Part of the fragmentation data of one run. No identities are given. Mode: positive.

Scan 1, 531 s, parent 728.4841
{"peakList": [[87.0518, 3], [99.0877, 4], [115.0834, 3], [117.0608, 3], [117.0970, 11], [133.0935, 3], [157.1069, 3], [157.1263, 4], [175.1369, 6], [186.1284, 4], [233.1792, 3], [389.2202, 4], [389.2511, 5], [447.2564, 3], [447.2964, 5], [505.3039, 3], [505.3369, 4], [563.3461, 4], [621.4102, 3], [679.4218, 3], [699.9786, 3], [728.4827, 100]]}

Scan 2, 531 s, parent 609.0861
{"peakList": [[87.0488, 40], [89.0657, 46], [115.0819, 52], [117.0969, 100], [133.0910, 34], [157.1270, 30], [175.1344, 36], [177.1166, 36], [233.1792, 44], [371.2390, 30], [382.2301, 23], [389.2526, 56], [393.2135, 31], [405.2502, 28], [445.2776, 29], [447.2972, 39], [469.2892, 34], [505.3325, 68], [509.3021, 31], [527.3291, 28], [563.3781, 34], [607.3895, 25]]}

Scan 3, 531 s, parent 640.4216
{"peakList": [[89.0663, 5], [99.0874, 8], [115.0805, 5], [117.0969, 16], [133.0910, 5], [175.1382, 16], [177.1213, 5], [233.1803, 10], [331.2075, 7], [371.2414, 6], [389.2524, 14], [447.2949, 11], [481.2650, 10], [484.2969, 6], [505.3367, 9], [563.3821, 10], [597.3526, 6], [621.4164, 6], [637.4142, 10], [637.6819, 5], [637.9289, 5], [640.4219, 100]]}

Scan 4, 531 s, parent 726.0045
{"peakList": [[99.0867, 36], [115.0812, 21], [117.0604, 26], [117.0970, 100], [137.1133, 26], [157.1106, 22], [157.1248, 25], [175.1389, 60], [233.1802, 39], [389.2190, 24], [389.2547, 41], [447.2539, 19], [447.2979, 32], [505.3020, 18], [505.3380, 18], [563.3394, 17], [621.3862, 23], [621.4249, 23], [679.4269, 21], [699.9880, 23], [722.5013, 17], [723.4619, 18]]}

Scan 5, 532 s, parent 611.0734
{"peakList": [[117.0964, 10], [133.0909, 7], [144.0845, 5], [157.1088, 6], [175.1370, 11], [177.1186, 5], [331.2145, 6], [382.2279, 5], [389.2528, 15], [393.2154, 6], [411.2507, 6], [440.2726, 8], [447.2930, 12], [451.2535, 5], [498.3111, 5], [505.3350, 11], [563.3829, 7], [567.3350, 8], [608.0513, 6], [608.3748, 10], [609.3608, 4], [611.0685, 100]]}

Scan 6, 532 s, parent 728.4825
{"peakList": [[99.0872, 3], [115.0816, 4], [117.0597, 3], [117.0972, 9], [157.1279, 3], [175.1386, 7], [186.1277, 4], [233.1811, 2], [331.2113, 3], [389.2199, 3], [389.2550, 5], [447.2640, 4], [447.2945, 5], [505.3037, 3], [505.3405, 3], [563.3453, 3], [563.3723, 3], [621.3977, 3], [679.4228, 3], [699.4802, 3], [699.9854, 3], [728.4818, 100]]}

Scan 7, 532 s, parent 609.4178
{"peakList": [[87.0513, 31], [99.0857, 29], [115.0819, 31], [117.0971, 100], [133.0926, 44], [144.0830, 28], [166.0945, 34], [175.1373, 84], [177.1201, 32], [188.1120, 40], [233.1785, 44], [313.2001, 51], [331.2132, 38], [389.2550, 84], [393.2128, 39], [447.2933, 89], [448.2984, 33], [505.3402, 60], [527.3322, 30], [563.3801, 47], [567.3307, 46], [606.3983, 28]]}

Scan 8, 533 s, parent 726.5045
{"peakList": [[99.0868, 31], [108.0919, 24], [115.0817, 27], [117.0594, 31], [117.0976, 100], [157.1279, 28], [175.1384, 68], [176.1435, 18], [186.1284, 21], [233.1799, 37], [313.1991, 20], [371.2435, 23], [389.2563, 41], [447.2569, 26], [447.2974, 27], [505.2983, 21], [505.3410, 26], [506.3335, 26], [563.3431, 25], [621.3905, 23], [679.4238, 26], [699.4832, 25]]}

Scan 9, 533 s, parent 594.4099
{"peakList": [[87.0502, 31], [89.0656, 25], [115.0816, 28], [117.0971, 100], [133.0936, 30], [157.1103, 23], [175.1373, 67], [177.1178, 20], [233.1806, 32], [331.2128, 35], [349.1953, 24], [371.2418, 23], [389.2514, 66], [390.2551, 21], [447.2952, 68], [476.2989, 26], [505.3387, 49], [505.8258, 21], [535.3571, 20], [563.3745, 27], [581.3559, 26], [591.3750, 21]]}

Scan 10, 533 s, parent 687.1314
{"peakList": [[87.0501, 58], [89.0659, 76], [99.0862, 58], [117.0983, 100], [133.0904, 87], [144.0838, 47], [157.1275, 84], [166.0993, 40], [175.1371, 85], [177.1183, 69], [233.1766, 57], [291.2220, 44], [349.1875, 42], [393.2143, 39], [405.2502, 41], [463.2913, 49], [579.3705, 40], [593.3936, 38], [629.4221, 62], [629.7498, 58], [684.1052, 39], [684.4378, 57]]}

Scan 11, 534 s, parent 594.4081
{"peakList": [[87.0500, 34], [89.0672, 29], [99.0851, 28], [115.0804, 49], [117.0968, 87], [133.0914, 47], [144.0846, 35], [175.1382, 44], [177.1192, 28], [331.2136, 53], [349.1838, 35], [389.2516, 100], [407.2299, 28], [429.2878, 29], [447.2952, 81], [448.2952, 29], [465.2706, 29], [505.3313, 76], [563.3735, 45], [581.3533, 32], [591.3737, 32], [592.3926, 29]]}

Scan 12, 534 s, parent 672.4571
{"peakList": [[87.0509, 3], [89.0663, 4], [115.0822, 6], [117.0959, 8], [133.0919, 5], [144.0822, 4], [157.1277, 5], [175.1378, 11], [177.1168, 5], [233.1786, 9], [421.2458, 4], [565.3553, 3], [614.7479, 3], [615.0818, 5], [639.3858, 4], [669.1013, 5], [669.4466, 30], [669.7620, 5], [669.9539, 12], [670.3192, 3], [670.4584, 100], [670.6995, 6]]}

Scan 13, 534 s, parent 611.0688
{"peakList": [[87.0508, 6], [99.0867, 5], [117.0952, 10], [133.0939, 5], [157.1295, 5], [175.1398, 10], [233.1794, 5], [255.1591, 5], [389.2531, 14], [393.2150, 6], [411.2522, 5], [447.2896, 10], [451.2544, 10], [498.3162, 8], [498.8098, 5], [505.3391, 10], [509.2936, 6], [527.3277, 5], [563.3778, 7], [567.3346, 6], [609.3643, 12], [611.0683, 100]]}

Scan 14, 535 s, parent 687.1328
{"peakList": [[89.0661, 30], [99.0874, 28], [115.0803, 49], [117.0973, 100], [133.0918, 42], [157.1285, 36], [175.1368, 55], [177.1176, 52], [233.1831, 61], [347.2076, 21], [389.2501, 25], [447.2948, 53], [491.3065, 26], [496.3319, 27], [505.3365, 40], [565.3639, 24], [621.4107, 29], [629.4182, 56], [630.0993, 22], [653.4105, 29], [684.4611, 29], [685.4173, 21]]}

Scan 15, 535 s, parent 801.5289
{"peakList": [[99.0862, 3], [103.0452, 4], [115.0800, 3], [117.0972, 7], [157.1257, 4], [175.1389, 6], [186.1273, 4], [233.1791, 4], [313.2038, 3], [331.2153, 3], [361.1852, 3], [389.2534, 4], [419.2221, 3], [447.2952, 4], [477.2730, 3], [505.3372, 5], [563.3760, 4], [593.3563, 4], [651.3925, 4], [709.4441, 3], [767.4758, 4], [801.5296, 100]]}

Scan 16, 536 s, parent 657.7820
{"peakList": [[87.0504, 33], [89.0657, 60], [115.0804, 47], [117.0979, 100], [133.0930, 99], [157.1281, 55], [175.1362, 100], [177.1180, 51], [233.1790, 39], [333.1925, 35], [447.2969, 41], [449.2722, 37], [461.2929, 37], [477.3034, 34], [483.3083, 42], [505.3350, 36], [512.3265, 42], [595.3721, 42], [651.4238, 40], [654.7580, 65], [655.0880, 35], [655.4354, 49]]}

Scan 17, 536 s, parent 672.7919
{"peakList": [[87.0512, 7], [89.0662, 11], [99.0879, 6], [115.0816, 9], [117.0974, 12], [133.0928, 14], [157.1261, 6], [175.1382, 16], [177.1151, 9], [233.1806, 10], [389.2545, 6], [433.2789, 5], [447.2938, 7], [449.2778, 6], [563.3838, 5], [669.4410, 24], [669.7571, 6], [669.9509, 17], [670.4550, 100], [670.7004, 10], [670.8902, 5], [670.9582, 64]]}

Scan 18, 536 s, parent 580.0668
{"peakList": [[87.0501, 45], [89.0655, 25], [115.0808, 29], [117.0964, 78], [175.1378, 59], [184.8949, 34], [299.1434, 92], [305.1590, 31], [313.2015, 36], [331.2140, 94], [338.2061, 29], [363.1944, 26], [371.2486, 29], [389.2546, 100], [421.2422, 46], [425.2663, 30], [447.2923, 65], [454.2828, 25], [479.2867, 36], [505.3372, 79], [512.3279, 35], [563.3774, 37]]}

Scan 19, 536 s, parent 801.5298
{"peakList": [[99.0872, 2], [103.0454, 3], [115.0801, 3], [117.0970, 9], [157.1273, 3], [175.1384, 6], [186.1285, 2], [205.1108, 3], [233.1801, 5], [361.1876, 3], [389.2545, 4], [447.2971, 4], [477.2745, 3], [505.3357, 4], [535.3090, 3], [563.3741, 3], [593.3516, 2], [651.3996, 3], [679.4555, 3], [709.4294, 3], [767.4795, 4], [801.5287, 100]]}

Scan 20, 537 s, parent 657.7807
{"peakList": [[87.0509, 39], [89.0672, 44], [99.0857, 43], [115.0797, 41], [117.0969, 100], [133.0912, 51], [157.1261, 29], [166.0967, 26], [175.1381, 70], [177.1166, 37], [233.1799, 38], [389.2528, 37], [447.2910, 65], [505.3311, 46], [507.3170, 30], [621.4194, 33], [651.4312, 29], [653.4084, 28], [654.4139, 27], [655.0818, 36], [655.4318, 39], [655.9386, 42]]}

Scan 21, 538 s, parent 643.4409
{"peakList": [[89.0655, 30], [99.0875, 34], [115.0799, 34], [117.0968, 100], [133.0907, 44], [144.0833, 41], [157.1255, 41], [175.1378, 74], [177.1161, 41], [233.1769, 44], [388.2432, 31], [389.2533, 55], [405.2496, 28], [447.2975, 54], [463.2925, 27], [505.3359, 34], [579.3713, 36], [609.3834, 43], [621.4205, 29], [640.0801, 29], [640.4150, 50], [641.4283, 47]]}

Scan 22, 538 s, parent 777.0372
{"peakList": [[87.0507, 26], [99.0870, 39], [103.0471, 22], [117.0965, 100], [157.1270, 53], [175.1381, 77], [186.1289, 23], [233.1790, 37], [291.2219, 25], [331.2141, 19], [389.2518, 25], [433.2394, 20], [447.2961, 42], [491.2878, 20], [505.3381, 30], [563.3725, 20], [607.3697, 22], [621.4180, 19], [665.4090, 23], [679.4612, 27], [723.4528, 20], [773.5167, 19]]}

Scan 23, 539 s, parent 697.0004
{"peakList": [[89.0642, 15], [99.0875, 23], [117.0963, 100], [133.0920, 16], [157.1091, 30], [157.1284, 27], [175.1378, 86], [186.1294, 25], [215.1523, 19], [233.1803, 31], [313.2048, 27], [331.2133, 30], [371.2431, 13], [389.2552, 61], [429.2857, 16], [447.2929, 61], [505.3377, 70], [563.3742, 40], [564.3869, 15], [621.4153, 46], [679.4636, 27], [680.4656, 16]]}

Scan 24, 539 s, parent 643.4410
{"peakList": [[87.0507, 35], [89.0649, 21], [99.0865, 36], [115.0792, 34], [117.0969, 100], [133.0904, 45], [144.0828, 25], [157.1263, 32], [175.1384, 62], [177.1197, 28], [233.1771, 25], [389.2534, 65], [391.2307, 19], [405.2559, 18], [419.2606, 25], [433.2745, 20], [447.2933, 63], [505.3316, 24], [506.3360, 22], [640.4237, 39], [641.4196, 18], [641.9383, 18]]}

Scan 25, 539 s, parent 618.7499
{"peakList": [[87.0503, 32], [99.0870, 41], [117.0975, 55], [133.0893, 19], [157.1261, 16], [175.1384, 47], [233.1801, 22], [313.2061, 17], [331.2123, 24], [389.2563, 45], [421.2080, 15], [447.2909, 38], [454.2688, 19], [505.3373, 25], [506.3459, 16], [563.3806, 23], [595.3339, 20], [615.4044, 80], [615.7401, 100], [616.0797, 58], [616.4042, 29], [616.7389, 19]]}

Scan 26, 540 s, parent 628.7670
{"peakList": [[89.0679, 34], [108.0914, 40], [115.0809, 86], [117.0970, 100], [133.0914, 44], [157.1284, 41], [175.1369, 72], [233.1796, 35], [331.1061, 43], [389.2449, 54], [419.2623, 49], [447.2940, 68], [463.2888, 35], [477.3091, 40], [505.3209, 37], [505.3446, 45], [563.3810, 48], [609.3864, 45], [621.4181, 45], [623.3961, 41], [625.4051, 49], [625.7423, 84]]}

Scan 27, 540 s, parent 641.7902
{"peakList": [[87.0508, 37], [89.0661, 30], [99.0857, 53], [115.0815, 29], [117.0961, 100], [133.0925, 61], [157.1270, 45], [175.1374, 57], [177.1178, 35], [233.1801, 30], [313.2042, 34], [389.2554, 67], [403.2502, 31], [405.2503, 25], [437.2397, 37], [447.2940, 52], [505.3377, 65], [549.3542, 25], [553.3192, 32], [607.4004, 39], [639.4016, 57], [639.6647, 53]]}

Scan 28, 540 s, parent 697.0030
{"peakList": [[99.0873, 24], [108.0901, 17], [115.0818, 19], [117.0969, 100], [157.1133, 21], [157.1257, 31], [175.1394, 82], [186.1278, 29], [233.1789, 38], [331.2118, 28], [389.2547, 75], [390.2603, 16], [447.2938, 77], [448.3005, 17], [505.3356, 67], [506.3392, 32], [563.3781, 56], [564.3885, 20], [621.4194, 44], [679.4611, 39], [680.4613, 16], [694.4444, 15]]}

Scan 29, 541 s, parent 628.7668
{"peakList": [[89.0636, 41], [103.0454, 35], [115.0839, 29], [117.0975, 100], [133.0894, 56], [144.0816, 30], [157.1292, 29], [166.0956, 33], [175.1377, 58], [177.1173, 41], [233.1762, 32], [255.1609, 40], [389.2528, 77], [419.2630, 32], [447.2932, 60], [477.3043, 30], [487.3267, 28], [505.3333, 48], [535.3438, 31], [625.3951, 35], [625.7447, 45], [626.4120, 34]]}

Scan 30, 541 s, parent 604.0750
{"peakList": [[87.0493, 23], [99.0869, 19], [115.0815, 26], [117.0971, 73], [157.1078, 18], [157.1303, 17], [175.1381, 59], [233.1795, 22], [313.2021, 34], [331.2150, 27], [377.1828, 25], [389.2560, 37], [403.2340, 21], [447.2931, 32], [461.7702, 17], [493.2681, 18], [505.3367, 37], [551.3068, 26], [600.7319, 46], [601.0630, 100], [601.4012, 59], [601.7243, 23]]}

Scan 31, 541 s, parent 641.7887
{"peakList": [[89.0648, 36], [117.0974, 78], [133.0918, 57], [175.1385, 91], [177.1189, 40], [233.1790, 42], [313.2014, 45], [331.2092, 36], [389.2537, 47], [437.2339, 43], [447.2962, 100], [491.3106, 44], [505.3370, 82], [553.3266, 39], [563.3752, 79], [607.4015, 35], [611.3607, 53], [638.3819, 33], [638.7222, 32], [639.4130, 55], [639.7426, 45], [640.0845, 44]]}

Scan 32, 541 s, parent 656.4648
{"peakList": [[99.0854, 11], [115.0792, 18], [117.0973, 39], [133.0923, 28], [157.1262, 16], [175.1395, 28], [177.1162, 14], [233.1807, 15], [331.2131, 13], [389.2534, 27], [447.2939, 33], [484.2956, 10], [487.3232, 11], [505.3370, 21], [563.3755, 21], [621.4233, 16], [622.4241, 10], [630.4238, 12], [654.0891, 56], [654.4210, 100], [654.7563, 60], [654.9293, 15]]}

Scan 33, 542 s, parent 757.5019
{"peakList": [[87.0500, 3], [99.0867, 3], [115.0816, 3], [117.0612, 3], [117.0967, 10], [157.1091, 5], [157.1276, 4], [175.1385, 9], [186.1301, 4], [233.1804, 4], [313.2001, 3], [389.2531, 4], [447.2620, 6], [447.2975, 8], [505.3051, 5], [505.3348, 6], [563.3664, 4], [621.4120, 5], [679.4292, 4], [679.4553, 4], [737.4766, 4], [757.5026, 100]]}

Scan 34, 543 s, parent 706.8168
{"peakList": [[89.0660, 35], [99.0871, 53], [115.0824, 25], [117.0963, 100], [133.0913, 67], [144.0836, 35], [157.1278, 22], [175.1386, 53], [177.1188, 35], [233.1790, 55], [367.2245, 24], [435.2554, 24], [447.2913, 30], [493.2979, 22], [581.3558, 24], [639.3993, 26], [649.1100, 25], [651.4285, 23], [667.4290, 24], [681.4432, 35], [695.4485, 26], [703.7957, 28]]}

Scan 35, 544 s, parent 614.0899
{"peakList": [[87.0501, 30], [99.0855, 35], [115.0818, 26], [117.0978, 100], [133.0923, 33], [157.1270, 33], [175.1388, 58], [233.1777, 24], [285.0149, 30], [331.2128, 29], [349.1863, 33], [355.0723, 60], [389.2525, 65], [447.2939, 89], [505.3310, 51], [523.3068, 34], [534.3492, 25], [563.3749, 49], [581.3528, 33], [611.3928, 92], [611.8916, 67], [612.3925, 55]]}

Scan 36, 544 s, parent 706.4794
{"peakList": [[81.0419, 25], [87.0499, 33], [89.0664, 37], [99.0876, 45], [115.0808, 68], [117.0971, 100], [133.0914, 82], [151.0912, 36], [157.1291, 46], [175.1376, 67], [177.1184, 59], [233.1806, 33], [389.2533, 25], [433.2658, 25], [447.2915, 25], [463.2859, 30], [551.3468, 27], [579.3688, 28], [623.4024, 25], [681.4397, 24], [703.4549, 24], [706.4715, 78]]}

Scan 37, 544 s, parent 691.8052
{"peakList": [[87.0507, 38], [89.0658, 30], [99.0865, 31], [115.0805, 47], [117.0969, 100], [133.0919, 68], [157.1301, 26], [173.1031, 20], [175.1379, 88], [177.1174, 41], [233.1809, 44], [331.2143, 23], [371.2400, 20], [389.2542, 29], [391.2325, 20], [447.2952, 41], [505.3377, 32], [563.3783, 23], [634.0881, 21], [688.7853, 41], [689.1263, 22], [689.4496, 32]]}

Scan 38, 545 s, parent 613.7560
{"peakList": [[87.0511, 34], [108.0930, 31], [115.0817, 44], [117.0968, 100], [133.0918, 37], [175.1379, 38], [313.2031, 49], [331.2130, 34], [349.1890, 36], [355.0750, 49], [356.0767, 31], [389.2485, 89], [407.2296, 47], [418.2558, 30], [447.2914, 85], [505.3334, 68], [563.3755, 65], [581.3536, 30], [610.3965, 38], [610.7306, 30], [611.3893, 99], [611.8916, 79]]}

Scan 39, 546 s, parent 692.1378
{"peakList": [[87.0502, 27], [89.0658, 27], [99.0875, 36], [115.0814, 32], [117.0976, 100], [133.0920, 67], [144.0834, 25], [157.1266, 37], [175.1385, 48], [177.1180, 48], [233.1799, 31], [389.2538, 31], [437.2404, 22], [447.2955, 34], [505.3395, 26], [563.3849, 25], [565.3632, 23], [595.3704, 24], [623.4023, 25], [637.4113, 24], [688.7767, 33], [689.1183, 33]]}

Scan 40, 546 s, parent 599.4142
{"peakList": [[87.0508, 53], [115.0807, 35], [117.0963, 95], [133.0909, 85], [157.1288, 52], [175.1390, 47], [233.1769, 61], [313.2008, 55], [331.2120, 47], [363.2018, 33], [371.2441, 36], [389.2556, 100], [396.7451, 30], [421.2439, 54], [445.2759, 39], [447.2967, 94], [448.3017, 31], [479.2868, 60], [505.3409, 50], [563.3748, 29], [595.3640, 55], [596.3856, 55]]}

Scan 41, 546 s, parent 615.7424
{"peakList": [[115.0835, 4], [117.0961, 11], [133.0916, 8], [175.1382, 5], [177.1184, 6], [233.1797, 6], [313.2051, 6], [331.2104, 8], [349.1848, 9], [371.2414, 4], [389.2495, 12], [407.2307, 5], [418.2552, 8], [447.2898, 17], [505.3354, 13], [506.3383, 6], [523.3193, 5], [563.3765, 10], [564.3826, 4], [581.3631, 5], [612.4040, 5], [615.7418, 100]]}

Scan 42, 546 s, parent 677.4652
{"peakList": [[89.0663, 32], [99.0885, 35], [117.0971, 100], [133.0917, 69], [157.1267, 34], [175.1384, 62], [177.1189, 38], [233.1810, 40], [405.2527, 25], [419.2686, 22], [447.2901, 32], [449.2787, 27], [505.3384, 25], [507.3117, 20], [535.3392, 26], [565.3597, 20], [579.3774, 28], [621.4050, 22], [623.4066, 24], [651.4309, 33], [667.4236, 28], [674.4376, 22]]}

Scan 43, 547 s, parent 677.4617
{"peakList": [[87.0500, 24], [89.0667, 36], [99.0864, 42], [115.0816, 33], [117.0970, 100], [133.0923, 92], [157.1299, 29], [175.1374, 57], [177.1182, 35], [233.1806, 37], [389.2431, 21], [435.2620, 20], [447.2935, 26], [505.3293, 20], [521.3348, 21], [579.3681, 24], [593.3912, 24], [639.3975, 20], [651.4255, 21], [653.4042, 20], [674.1047, 26], [674.4487, 25]]}

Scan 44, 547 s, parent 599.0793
{"peakList": [[87.0509, 36], [115.0800, 34], [117.0973, 94], [133.0909, 47], [175.1399, 41], [177.1206, 30], [313.2004, 42], [331.2115, 43], [363.2032, 32], [371.2431, 51], [389.2534, 100], [421.2448, 31], [425.2685, 30], [447.2988, 86], [479.2852, 36], [505.3381, 45], [537.3263, 46], [563.3770, 56], [595.3727, 68], [595.7204, 47], [596.0486, 41], [596.3877, 43]]}

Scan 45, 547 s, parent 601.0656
{"peakList": [[87.0504, 5], [89.0667, 5], [117.0966, 10], [133.0926, 7], [157.1272, 6], [175.1391, 9], [331.2123, 5], [363.2015, 5], [367.2260, 4], [371.2427, 5], [389.2525, 12], [396.2429, 5], [447.2952, 13], [448.2961, 4], [483.3105, 5], [503.3255, 4], [505.3373, 10], [506.3353, 4], [537.3221, 4], [563.3793, 9], [595.3669, 8], [601.0663, 100]]}

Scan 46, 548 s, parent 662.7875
{"peakList": [[87.0506, 49], [99.0871, 52], [115.0800, 35], [117.0971, 100], [133.0916, 81], [151.0907, 28], [175.1381, 71], [177.1188, 49], [233.1800, 32], [447.2963, 32], [505.3324, 47], [507.3223, 38], [521.3369, 30], [609.3829, 29], [623.4041, 28], [659.4373, 61], [659.6985, 91], [659.7640, 50], [659.9436, 76], [660.1039, 27], [660.1996, 29], [660.4373, 31]]}

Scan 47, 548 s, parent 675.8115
{"peakList": [[89.0664, 29], [99.0874, 34], [117.0967, 100], [133.0920, 82], [144.0833, 29], [157.1290, 29], [175.1390, 91], [177.1195, 72], [233.1793, 29], [349.1908, 34], [389.2433, 31], [405.2503, 30], [440.2715, 28], [447.2942, 63], [491.3161, 31], [505.3378, 40], [563.3768, 29], [621.4249, 39], [639.3964, 32], [673.4396, 41], [673.7653, 52], [674.1105, 35]]}

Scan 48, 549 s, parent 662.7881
{"peakList": [[87.0501, 34], [89.0667, 48], [99.0868, 54], [115.0810, 42], [117.0977, 100], [133.0917, 88], [144.0820, 43], [157.1276, 41], [175.1383, 53], [177.1190, 39], [389.2484, 36], [391.2325, 28], [419.2650, 36], [447.2903, 48], [449.2745, 29], [477.3096, 29], [505.3289, 43], [563.3777, 41], [637.4127, 28], [659.4344, 54], [659.7026, 46], [659.9464, 45]]}

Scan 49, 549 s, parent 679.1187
{"peakList": [[99.0868, 5], [115.0807, 5], [117.0972, 15], [133.0912, 9], [144.0831, 6], [157.1308, 8], [166.0944, 5], [175.1389, 7], [177.1184, 6], [313.2013, 4], [389.2503, 6], [433.2781, 6], [447.2896, 12], [491.3050, 5], [505.3369, 8], [549.3528, 5], [563.3806, 9], [597.3503, 5], [621.4184, 7], [655.3917, 6], [677.4061, 9], [679.1160, 100]]}

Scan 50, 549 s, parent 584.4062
{"peakList": [[81.0382, 32], [115.0822, 42], [117.0957, 89], [133.0918, 59], [157.1110, 72], [175.1380, 33], [313.2041, 66], [331.2095, 42], [371.2408, 34], [389.2564, 100], [390.2619, 34], [432.2714, 41], [435.2577, 37], [447.2964, 77], [490.3175, 34], [490.8182, 32], [493.3003, 53], [505.3324, 85], [563.3802, 48], [581.0503, 42], [582.3740, 72], [582.8764, 34]]}

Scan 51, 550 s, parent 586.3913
{"peakList": [[87.0509, 5], [99.0861, 7], [117.0975, 15], [151.0903, 5], [175.1381, 11], [233.1791, 6], [301.1592, 7], [313.2013, 6], [319.1782, 5], [331.2108, 6], [371.2507, 5], [389.2525, 17], [432.2706, 5], [435.2567, 6], [447.2969, 12], [490.3173, 5], [505.3370, 13], [551.3444, 6], [563.3729, 9], [584.3778, 5], [584.8747, 6], [586.3913, 100]]}

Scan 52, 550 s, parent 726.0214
{"peakList": [[87.0516, 19], [99.0869, 26], [115.0811, 18], [117.0968, 100], [157.1104, 17], [157.1273, 27], [175.1377, 57], [186.1300, 21], [233.1798, 36], [313.2028, 13], [331.2114, 16], [371.2433, 13], [389.2538, 54], [447.2958, 51], [505.3367, 48], [563.3782, 48], [564.3829, 14], [621.4215, 29], [622.4193, 15], [679.4583, 24], [722.8073, 18], [723.4802, 23]]}

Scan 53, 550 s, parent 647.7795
{"peakList": [[115.0813, 66], [117.0975, 100], [133.0906, 93], [144.0835, 34], [166.0939, 29], [175.1379, 90], [177.1171, 80], [233.1786, 31], [305.1644, 33], [347.2119, 29], [389.2510, 28], [419.2682, 33], [447.2935, 34], [477.3047, 28], [505.3351, 55], [535.3496, 32], [537.3289, 29], [563.3759, 36], [621.4249, 57], [644.7625, 43], [645.0984, 56], [645.4352, 35]]}

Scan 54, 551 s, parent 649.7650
{"peakList": [[87.0517, 6], [89.0665, 4], [115.0816, 5], [117.0978, 11], [133.0919, 11], [175.1368, 8], [177.1176, 6], [233.1797, 6], [305.1613, 5], [389.2546, 5], [391.2333, 5], [405.2496, 6], [419.2617, 4], [447.2949, 10], [477.3014, 5], [505.3369, 8], [549.3569, 4], [563.3802, 6], [593.3821, 5], [609.3818, 5], [621.4194, 5], [649.7645, 100]]}

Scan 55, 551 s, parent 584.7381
{"peakList": [[99.0853, 41], [117.0957, 82], [133.0918, 31], [175.1374, 42], [299.1412, 39], [313.2020, 30], [319.1733, 31], [331.2130, 28], [371.2492, 27], [374.2310, 34], [389.2522, 100], [447.2966, 91], [448.2989, 43], [490.3131, 27], [505.3376, 55], [506.3446, 29], [551.3391, 50], [563.3773, 49], [581.3852, 36], [581.7149, 34], [582.3678, 95], [582.8700, 74]]}

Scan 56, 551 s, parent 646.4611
{"peakList": [[81.0386, 25], [87.0515, 40], [89.0653, 26], [99.0866, 59], [115.0824, 41], [117.0967, 100], [133.0907, 36], [175.1385, 66], [177.1180, 40], [233.1781, 38], [389.2514, 39], [393.2089, 27], [419.2598, 33], [447.2926, 75], [461.2870, 26], [505.3395, 38], [563.3729, 35], [621.4182, 27], [643.1649, 33], [643.3971, 29], [644.4157, 35], [644.7553, 50]]}

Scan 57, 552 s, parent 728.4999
{"peakList": [[81.0381, 2], [87.0511, 2], [99.0863, 2], [117.0973, 8], [133.0917, 2], [157.1090, 4], [157.1268, 2], [175.1378, 5], [186.1288, 4], [215.1496, 2], [233.1781, 4], [313.2047, 3], [331.2134, 3], [389.2531, 7], [447.2950, 10], [448.2986, 2], [505.3363, 8], [506.3408, 2], [563.3777, 6], [621.4193, 6], [679.4644, 5], [728.4991, 100]]}

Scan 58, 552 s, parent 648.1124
{"peakList": [[89.0673, 24], [99.0857, 22], [115.0818, 23], [117.0964, 100], [133.0902, 32], [144.0819, 34], [157.1258, 21], [175.1382, 46], [177.1186, 24], [233.1806, 31], [331.2142, 23], [349.1859, 19], [389.2534, 48], [393.2159, 24], [419.2606, 21], [447.2950, 28], [448.2969, 19], [505.3316, 45], [563.3774, 32], [607.3956, 20], [621.4224, 35], [625.3831, 20]]}

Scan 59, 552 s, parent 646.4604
{"peakList": [[89.0663, 54], [117.0970, 100], [133.0914, 63], [157.1282, 47], [175.1381, 100], [177.1194, 48], [233.1797, 54], [313.2013, 40], [331.2129, 54], [389.2512, 87], [393.2154, 43], [411.2507, 45], [447.2955, 96], [505.3359, 75], [563.3788, 69], [621.4190, 58], [625.3791, 41], [643.3993, 40], [643.6689, 38], [644.0780, 42], [644.4232, 56], [644.7561, 63]]}

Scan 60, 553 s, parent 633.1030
{"peakList": [[87.0499, 40], [89.0645, 23], [99.0868, 27], [115.0808, 38], [117.0973, 100], [133.0903, 60], [175.1373, 89], [177.1165, 28], [233.1790, 36], [313.2003, 29], [389.2512, 56], [419.2597, 30], [447.2930, 76], [449.2740, 29], [477.3028, 27], [505.3359, 32], [563.3759, 24], [621.4158, 38], [623.3983, 25], [630.0796, 51], [630.4180, 38], [630.7524, 30]]}

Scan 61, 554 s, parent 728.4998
{"peakList": [[87.0515, 3], [99.0864, 3], [115.0817, 3], [117.0969, 10], [133.0912, 3], [157.1103, 2], [157.1279, 3], [175.1381, 6], [186.1293, 3], [233.1800, 4], [313.2025, 3], [331.2143, 3], [371.2448, 2], [389.2550, 8], [447.2950, 7], [505.3384, 10], [563.3793, 7], [564.3820, 3], [621.4197, 5], [679.4631, 4], [680.4637, 2], [728.5002, 100]]}

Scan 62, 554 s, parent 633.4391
{"peakList": [[87.0515, 38], [89.0642, 30], [115.0818, 48], [117.0964, 77], [133.0910, 47], [157.1270, 32], [175.1371, 100], [186.1298, 27], [233.1791, 48], [331.2103, 36], [349.1852, 38], [389.2522, 67], [433.2759, 30], [447.2935, 97], [505.3335, 81], [563.3757, 60], [564.3788, 37], [621.4127, 55], [630.0823, 32], [630.7596, 28], [631.4083, 30], [631.9081, 37]]}

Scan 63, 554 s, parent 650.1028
{"peakList": [[87.0505, 8], [117.0973, 24], [157.1263, 9], [175.1367, 14], [233.1797, 10], [313.2047, 8], [331.2135, 12], [382.2339, 8], [389.2530, 20], [393.2106, 16], [411.2517, 12], [440.2689, 10], [447.2971, 22], [448.2962, 9], [498.3116, 12], [505.3378, 20], [563.3741, 15], [621.4211, 16], [622.4235, 9], [625.3794, 8], [648.4418, 20], [650.0989, 100]]}

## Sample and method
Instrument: impact
Sample: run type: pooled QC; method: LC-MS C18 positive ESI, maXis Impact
